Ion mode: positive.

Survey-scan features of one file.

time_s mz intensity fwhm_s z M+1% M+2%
936 553.560 3.3e1 10 - - -
936 617.442 2.4e1 6 - - -
936 302.903 1.2e1 8 - - -
936 456.459 1.0e1 5 - - -
937 526.530 4.7e1 4 - - -
937 568.579 4.7e1 8 - - -
937 540.552 4.6e1 4 - - -
937 638.667 3.7e1 10 - - -
937 602.579 3.6e1 5 - - -
937 338.346 3.5e1 5 1 34 -
937 619.605 2.5e1 9 - - -
937 651.665 2.4e1 12 - - -
937 273.173 1.9e1 3 - - -
937 530.483 1.7e1 10 - - -
937 665.668 1.5e1 6 - - -
937 256.909 1.2e1 5 - - -
937 554.565 4.9e1 11 - - -
937 604.591 4.6e1 9 - - -
937 145.956 4.2e1 3 - - -
937 646.627 3.9e1 5 - - -
937 650.665 3.5e1 9 - - -
937 525.524 2.8e1 22 - - -
937 114.016 1.8e1 10 - - -
937 124.969 1.4e1 8 - - -
937 705.724 1.0e1 4 - - -
937 499.515 1.0e1 5 - - -
938 593.594 3.2e1 11 - - -
938 676.672 3.0e1 8 - - -
938 690.702 2.3e1 5 - - -
938 558.506 2.1e1 4 - - -
938 625.668 1.6e1 6 - - -
938 490.444 1.4e1 8 - - -
938 111.975 1.2e1 4 - - -
938 112.086 9.0e0 3 - - -
938 588.559 4.8e1 35 - - -
938 243.888 4.1e1 13 - - -
938 574.534 3.8e1 9 - - -
938 567.582 3.1e1 15 - - -
938 523.517 1.9e1 4 - - -
938 544.490 1.7e1 4 - - -
938 470.466 1.3e1 5 - - -
939 664.673 3.5e1 5 - - -
939 165.996 3.1e1 6 - - -
939 581.586 3.0e1 7 - - -
939 241.889 2.8e1 8 - - -
939 642.612 2.2e1 7 - - -
939 511.513 1.9e1 3 - - -
939 704.711 1.9e1 3 - - -
939 514.532 1.7e1 4 - - -
939 568.448 9.9e0 5 - - -
939 604.579 4.8e1 5 - - -
939 623.637 3.4e1 7 - - -
939 579.570 3.1e1 17 - - -
939 621.625 2.7e1 10 - - -
939 639.666 2.4e1 12 - - -
939 645.627 2.1e1 5 - - -
939 313.278 1.7e1 4 - - -
939 527.541 1.7e1 8 - - -
939 128.955 1.3e1 7 - - -
939 137.971 1.2e1 7 - - -
940 520.498 2.9e1 3 - - -
940 539.546 2.4e1 10 - - -
940 506.480 2.2e1 12 - - -
940 714.699 1.9e1 5 - - -
940 507.478 1.6e1 5 - - -
940 478.442 1.3e1 3 - - -
940 170.103 1.2e1 7 - - -
940 124.089 1.0e1 6 - - -
940 306.903 9.1e0 2 - - -
940 602.566 4.7e1 7 - - -
940 145.960 3.7e1 7 - - -
940 546.503 3.6e1 5 - - -
940 413.274 2.9e1 4 - - -
940 115.968 2.9e1 12 - - -
940 553.552 2.9e1 4 - - -
940 284.914 2.8e1 18 - - -
940 649.645 2.5e1 4 - - -
940 542.564 2.4e1 8 - - -
940 572.515 2.0e1 3 - - -
940 506.471 2.0e1 9 - - -
940 513.524 1.8e1 8 - - -
940 497.496 1.6e1 4 - - -
940 486.500 1.1e1 6 - - -
941 610.629 4.6e1 26 - - -
941 629.592 1.9e1 8 - - -
941 544.501 1.6e1 5 - - -
941 573.529 1.5e1 5 - - -
941 313.908 1.4e1 4 - - -
941 282.916 1.1e1 11 - - -
941 522.508 4.4e1 9 - - -
941 565.564 3.6e1 7 - - -
941 646.642 3.3e1 5 1 55 -
941 617.434 2.9e1 4 - - -
941 589.553 2.7e1 13 - - -
941 492.456 1.8e1 5 - - -
941 513.537 1.2e1 5 - - -
941 341.911 1.0e1 5 - - -
942 512.521 3.4e1 13 - - -
942 537.523 2.8e1 10 - - -
942 561.535 2.4e1 10 - - -
942 686.660 2.3e1 7 - - -
942 514.542 1.9e1 2 - - -
942 102.129 1.8e1 10 - - -
942 577.551 3.2e1 5 - - -
942 158.966 3.1e1 11 - - -
942 541.561 2.9e1 6 - - -
942 927.238 1.8e1 4 - - -
942 675.672 1.8e1 6 - - -
942 643.615 1.2e1 4 - - -
942 691.719 1.1e1 11 - - -
943 607.606 3.3e1 3 - - -
943 650.674 3.2e1 5 - - -
943 609.625 3.1e1 7 - - -
943 581.602 2.9e1 7 - - -
943 525.531 2.7e1 3 - - -
943 498.510 2.6e1 7 1 35 -
943 670.634 2.6e1 8 1 47 -
943 427.313 2.2e1 5 - - -
943 597.619 2.1e1 5 - - -
943 182.194 1.4e1 8 - - -
943 186.157 8.1e0 5 - - -
943 652.674 3.5e1 6 - - -
943 553.561 3.0e1 3 - - -
943 572.529 3.0e1 3 - - -
943 563.552 2.6e1 7 - - -
943 484.492 2.6e1 4 - - -
943 603.581 2.4e1 12 - - -
943 667.696 1.4e1 6 - - -
943 509.504 1.3e1 3 - - -
943 530.370 1.2e1 4 - - -
944 632.621 4.7e1 20 - - -
944 532.493 3.5e1 11 1 43 -
944 565.554 3.2e1 15 - - -
944 145.957 3.0e1 13 - - -
944 637.655 2.8e1 7 - - -
944 619.618 2.3e1 4 - - -
944 649.661 2.3e1 4 - - -
944 140.959 2.2e1 8 - - -
944 684.635 2.1e1 5 - - -
944 229.143 2.1e1 11 - - -
944 470.476 1.8e1 5 - - -
944 687.668 1.6e1 4 - - -
944 691.687 1.3e1 5 - - -
944 546.512 3.7e1 6 - - -
944 146.984 3.1e1 8 - - -
944 601.558 1.7e1 2 - - -
944 472.494 1.4e1 3 - - -
944 679.705 1.4e1 3 - - -
944 306.896 1.0e1 5 - - -
944 224.991 9.7e0 4 - - -
945 574.536 4.8e1 12 1 52 -
945 664.676 3.7e1 6 - - -
945 573.403 2.7e1 3 - - -
945 688.687 2.5e1 3 - - -
945 647.625 2.3e1 4 - - -
945 663.664 2.3e1 11 - - -
945 568.440 2.3e1 4 - - -
945 624.647 4.6e1 10 - - -
945 616.592 3.9e1 10 - - -
945 508.495 3.9e1 8 - - -
945 586.550 3.0e1 7 - - -
945 656.620 2.4e1 3 - - -
945 137.966 1.2e1 8 - - -
945 112.969 8.2e0 5 - - -
946 600.564 3.9e1 10 - - -
946 635.640 2.8e1 3 - - -
946 678.689 2.3e1 5 - - -
946 515.353 2.1e1 2 - - -
946 511.510 1.8e1 11 - - -
946 626.673 1.5e1 3 - - -
946 617.596 2.7e1 8 - - -
946 482.469 2.6e1 4 - - -
947 512.530 4.4e1 7 - - -
947 630.600 3.7e1 4 - - -
947 142.994 2.7e1 6 - - -
947 500.524 1.6e1 6 - - -
947 136.027 1.5e1 3 - - -
947 497.499 1.5e1 3 - - -
947 569.474 1.4e1 3 - - -
947 634.634 4.8e1 5 - - -
947 644.619 4.0e1 6 - - -
947 648.656 3.8e1 8 - - -
947 616.581 3.5e1 5 - - -
947 676.685 3.5e1 10 - - -
947 397.207 3.1e1 5 - - -
947 563.542 2.9e1 5 - - -
947 494.471 2.7e1 6 - - -
947 601.552 1.4e1 2 - - -
948 534.508 3.9e1 6 - - -
948 597.615 2.4e1 10 - - -
948 677.678 1.9e1 14 - - -
948 706.711 1.7e1 5 - - -
948 354.195 1.1e1 4 - - -
948 452.430 1.0e1 7 - - -
948 399.309 1.3e1 6 - - -
948 487.365 1.2e1 3 - - -
949 496.489 3.3e1 9 - - -
949 619.608 3.3e1 12 - - -
949 661.652 2.2e1 7 - - -
949 573.531 1.5e1 5 - - -
949 359.240 1.1e1 7 - - -
949 273.173 2.1e1 7 - - -
949 715.209 1.7e1 6 - - -
949 712.681 1.6e1 6 - - -
949 573.402 1.4e1 5 - - -
950 548.520 4.8e1 11 - - -
950 638.654 3.1e1 6 - - -
950 146.981 2.8e1 4 - - -
950 692.701 2.6e1 12 - - -
950 470.467 1.6e1 7 - - -
950 450.387 1.4e1 3 - - -
950 519.475 1.2e1 8 - - -
950 468.452 1.0e1 3 - - -
950 638.665 4.6e1 4 - - -
950 158.964 2.4e1 6 - - -
950 513.531 1.5e1 11 - - -
950 928.279 1.1e1 9 - - -
950 575.413 9.5e0 4 - - -
951 595.606 3.7e1 6 - - -
951 243.890 2.6e1 4 - - -
951 532.496 2.3e1 10 - - -
951 395.224 2.1e1 5 - - -
951 427.299 2.0e1 3 - - -
951 215.127 2.0e1 6 - - -
951 928.261 1.6e1 7 - - -
951 521.490 1.6e1 3 - - -
951 226.953 1.5e1 4 - - -
951 393.309 1.2e1 4 - - -
951 185.121 9.5e0 5 - - -
951 186.980 3.6e1 4 - - -
951 674.665 3.2e1 17 - - -
951 690.697 2.8e1 9 - - -
951 577.553 2.7e1 4 - - -
951 535.506 2.6e1 12 - - -
951 642.601 2.4e1 6 - - -
951 687.668 1.4e1 5 - - -
951 101.008 1.3e1 4 - - -
951 171.154 1.3e1 10 - - -
951 105.958 1.3e1 19 - - -
951 454.438 1.0e1 5 - - -
952 651.668 2.4e1 8 - - -
952 544.504 2.0e1 13 - - -
952 464.413 1.6e1 4 - - -
952 581.587 3.5e1 7 - - -
952 512.528 3.1e1 3 - - -
952 609.635 2.5e1 4 - - -
952 639.666 2.0e1 9 - - -
952 716.195 1.4e1 6 - - -
953 630.603 4.3e1 9 - - -
953 644.622 3.4e1 5 - - -
953 628.603 3.1e1 4 - - -
953 528.546 2.5e1 9 - - -
953 182.195 1.5e1 6 - - -
953 406.336 1.5e1 3 - - -
953 472.495 1.1e1 3 - - -
953 560.520 4.2e1 5 - - -
953 658.631 3.6e1 13 - - -
953 676.670 3.3e1 4 - - -
953 586.538 2.8e1 12 - - -
953 656.624 2.6e1 6 - - -
953 691.694 1.6e1 6 - - -
953 587.553 1.6e1 6 - - -
953 543.570 1.3e1 4 - - -
954 534.505 4.2e1 9 - - -
954 223.990 3.3e1 7 - - -
954 600.554 2.4e1 5 - - -
954 142.996 1.9e1 5 - - -
954 455.303 1.5e1 7 - - -
954 511.519 1.2e1 5 - - -
954 559.394 1.1e1 4 - - -
954 128.957 9.1e0 8 - - -
954 548.528 4.8e1 5 1 53 -
954 567.572 4.3e1 18 - - -
954 579.577 3.9e1 18 - - -
954 646.648 3.9e1 6 - - -
954 644.609 3.5e1 5 - - -
954 605.599 3.2e1 12 - - -
954 575.540 2.3e1 11 - - -
954 689.688 1.9e1 3 - - -
954 541.565 1.9e1 7 - - -
954 691.710 1.0e1 4 - - -
955 241.887 2.0e1 6 - - -
955 398.304 1.6e1 2 - - -
955 136.025 1.4e1 7 - - -
955 157.090 1.3e1 8 - - -
955 630.611 4.7e1 9 1 46 -
955 141.988 3.6e1 4 - - -
955 670.633 2.2e1 9 - - -
955 597.623 2.2e1 5 - - -
955 102.130 1.8e1 8 - - -
955 535.512 1.6e1 3 - - -
955 170.101 1.5e1 4 - - -
955 740.726 1.2e1 4 - - -
956 524.525 4.9e1 9 - - -
956 660.655 4.1e1 3 1 65 -
956 664.681 4.1e1 13 - - -
956 515.371 2.5e1 3 - - -
956 129.992 1.9e1 4 - - -
956 701.695 1.2e1 4 - - -
956 450.396 1.2e1 4 - - -
956 591.573 3.7e1 26 - - -
956 609.620 2.7e1 6 - - -
956 927.246 2.3e1 16 - - -
956 629.578 1.9e1 6 - - -
956 114.016 9.5e0 12 - - -
957 633.628 2.8e1 10 - - -
957 542.571 2.3e1 10 - - -
957 406.343 1.8e1 4 - - -
957 669.626 1.0e1 7 - - -
957 466.439 8.4e0 4 - - -
957 672.644 3.6e1 9 - - -
957 638.654 3.5e1 3 - - -
957 677.686 3.2e1 8 - - -
957 520.496 2.7e1 4 - - -
957 589.554 2.4e1 4 - - -
957 693.718 1.2e1 4 - - -
957 456.450 1.0e1 4 - - -
957 105.960 9.1e0 5 - - -
958 508.491 3.1e1 4 - - -
958 654.600 2.8e1 8 - - -
958 635.633 2.6e1 7 - - -
958 537.526 2.4e1 9 - - -
958 558.507 2.4e1 9 - - -
958 570.595 2.3e1 6 - - -
958 140.964 1.9e1 10 - - -
958 507.484 1.5e1 4 - - -
958 547.508 1.4e1 8 - - -
958 147.936 9.8e0 4 - - -
958 543.587 8.3e0 4 - - -
958 662.662 3.8e1 5 - - -
958 593.595 3.4e1 9 - - -
958 640.590 1.9e1 7 - - -
958 142.994 1.8e1 5 - - -
958 671.639 1.1e1 4 - - -
959 688.678 3.3e1 9 - - -
959 512.529 3.2e1 5 - - -
959 577.556 2.9e1 6 - - -
959 665.688 2.2e1 10 - - -
959 393.304 1.1e1 5 - - -
959 496.492 2.7e1 7 - - -
959 716.710 1.7e1 6 - - -
959 486.511 1.3e1 8 - - -
959 395.231 1.1e1 5 - - -
959 619.443 9.1e0 3 - - -
960 624.651 4.9e1 8 - - -
960 638.661 4.7e1 17 - - -
960 660.644 3.9e1 4 - - -
960 663.679 2.9e1 6 - - -
960 383.275 2.8e1 3 - - -
960 600.551 2.5e1 4 - - -
960 659.640 2.3e1 5 - - -
960 558.493 1.9e1 5 - - -
960 682.631 1.6e1 7 - - -
960 504.464 1.2e1 3 - - -
960 691.691 1.2e1 4 - - -
960 584.508 9.8e0 5 - - -
960 700.676 1.8e1 8 - - -
960 706.731 1.6e1 4 - - -
960 170.097 1.3e1 3 - - -
961 644.621 3.7e1 7 - - -
961 520.494 2.8e1 4 - - -
961 569.598 2.8e1 6 - - -
961 625.641 2.6e1 6 - - -
961 670.638 2.5e1 10 - - -
961 549.521 2.4e1 13 - - -
961 215.129 1.9e1 2 - - -
961 442.321 1.7e1 4 - - -
961 559.383 1.5e1 5 - - -
961 557.486 1.5e1 6 - - -
961 312.324 1.4e1 3 - - -
961 588.551 4.3e1 9 1 60 -
961 603.581 2.9e1 6 - - -
961 598.630 2.3e1 5 - - -
961 229.142 2.2e1 8 - - -
961 541.571 1.7e1 4 - - -
961 671.612 1.5e1 6 - - -
961 685.646 9.1e0 5 - - -
961 183.964 9.0e0 4 - - -
962 522.507 3.7e1 8 1 46 -
962 637.647 3.2e1 5 - - -
962 498.511 2.7e1 9 - - -
962 136.022 1.2e1 7 - - -
962 146.984 3.5e1 13 - - -
962 546.507 3.0e1 4 - - -
962 508.492 2.8e1 3 - - -
962 158.966 2.6e1 18 - - -
962 494.471 2.5e1 5 - - -
962 338.351 2.5e1 4 - - -
962 692.719 2.4e1 4 - - -
962 103.959 1.9e1 8 - - -
962 514.535 1.8e1 12 - - -
962 113.967 1.6e1 10 - - -
963 616.587 4.6e1 20 - - -
963 534.501 3.8e1 5 - - -
963 607.617 3.1e1 4 - - -
963 609.627 3.0e1 8 - - -
963 645.623 2.7e1 7 - - -
963 535.512 2.1e1 7 - - -
963 716.721 1.9e1 4 - - -
963 684.661 1.8e1 5 - - -
